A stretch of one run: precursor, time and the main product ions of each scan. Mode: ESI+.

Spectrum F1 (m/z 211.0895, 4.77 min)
strong (>30%): 105.031 149.055
medium (5-30%): 193.070 169.070 77.036 95.047 106.034
weak (<5%): 150.059

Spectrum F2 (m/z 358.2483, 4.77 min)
strong (>30%): 163.071 105.030 215.076
medium (5-30%): 243.070 149.053 169.074 95.045 95.083 153.087 155.138 358.246 131.083 176.110 225.059 175.106 93.069 105.067 215.017 159.114 197.009 197.065 109.098 143.078 99.077 235.124 161.090 183.093 107.081 125.055 144.097 237.093 229.147
weak (<5%): 109.063 134.101 267.045 356.270

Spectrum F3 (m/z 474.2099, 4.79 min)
strong (>30%): 281.142 194.111 291.125
medium (5-30%): 261.103 168.060 282.144 125.043 225.078 195.113 253.146 292.127 235.135 233.072 179.077 262.104 309.130 126.051 184.127
weak (<5%): 235.065 456.204 175.106 259.084 254.151 263.073 140.067

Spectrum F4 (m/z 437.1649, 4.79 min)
strong (>30%): 435.150
medium (5-30%): 235.125 377.146 435.224 175.106 435.255 437.162 317.127
weak (<5%): 125.092

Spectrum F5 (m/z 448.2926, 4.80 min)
strong (>30%): 245.131 227.121 189.107 125.092
medium (5-30%): 171.096 415.219 97.098 233.071 397.210 337.244 412.270 246.134 107.082 228.124 153.086 133.098 319.232 209.122 143.102 333.158
weak (<5%): 135.075 190.111 213.155 445.224

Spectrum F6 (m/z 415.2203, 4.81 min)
strong (>30%): 125.092 97.099 189.107 171.096 415.221 227.121
medium (5-30%): 107.082 83.083 135.077 153.088 149.053 291.106 98.101 81.069 190.110 105.031 95.082 126.095 143.102 155.103
weak (<5%): 397.210 93.067 111.078 79.053

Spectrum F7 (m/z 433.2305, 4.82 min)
strong (>30%): 245.131 227.121 125.092 189.106 171.096
medium (5-30%): 97.099 246.134 415.221 228.123 397.212 217.137 107.082 153.086 83.083 135.077 190.108 143.102
weak (<5%): 126.095 235.124 199.129

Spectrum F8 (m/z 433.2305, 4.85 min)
strong (>30%): 227.120 245.130 125.092 189.106 171.096 97.098
medium (5-30%): 228.124 415.223 153.087 107.082 397.209 246.136 135.077 133.099 241.134 123.079 149.091 235.126 139.105 147.112 173.127 83.083
weak (<5%): 431.191 126.095 431.234 190.107 398.214 193.117 431.290 417.207

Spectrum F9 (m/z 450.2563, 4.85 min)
strong (>30%): 227.121 245.130 189.107 125.092 415.221
medium (5-30%): 171.096 397.209 97.098 447.221 228.124 153.087 246.133 233.072 135.076 447.265 145.096 448.225 107.082 109.099 448.292 416.224 126.096 398.218 448.267
weak (<5%): 165.085 149.055 137.054 143.101 135.113 414.294 163.069 239.126 253.182

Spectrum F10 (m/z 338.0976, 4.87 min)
strong (>30%): 338.094 318.232 336.249 125.092 167.102 245.061 149.091 109.098 207.049 148.107 119.083 227.055 292.179 149.005 318.177 81.069
medium (5-30%): 151.107 141.086 163.068 161.093 149.055 134.091 111.075 215.015 224.135

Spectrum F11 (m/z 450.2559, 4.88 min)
strong (>30%): 227.120 245.131 125.092 189.106 415.220
medium (5-30%): 171.096 397.210 97.098 228.123 153.086 246.134 107.083 135.075 190.108 416.223
weak (<5%): 83.084

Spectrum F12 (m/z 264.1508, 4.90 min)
strong (>30%): 134.092 264.151 125.056
medium (5-30%): 146.090 99.041 183.096 165.087 123.076 105.065 137.091 144.075 132.076 246.143 262.107 172.108 97.060 119.079 135.094 158.091 121.082 245.061 94.061 108.076 105.033 93.064 107.047 149.008 173.112 95.046 109.098 147.075 228.131 120.079 122.092 160.110 91.053

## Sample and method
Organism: Homo sapiens
Acquired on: maXis
Preparation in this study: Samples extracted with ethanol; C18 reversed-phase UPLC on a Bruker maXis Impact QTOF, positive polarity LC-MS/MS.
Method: C18 RP-UPLC maXis Impact positive mode
Material: feces
Clinical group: healthy late preterm infant
Accession: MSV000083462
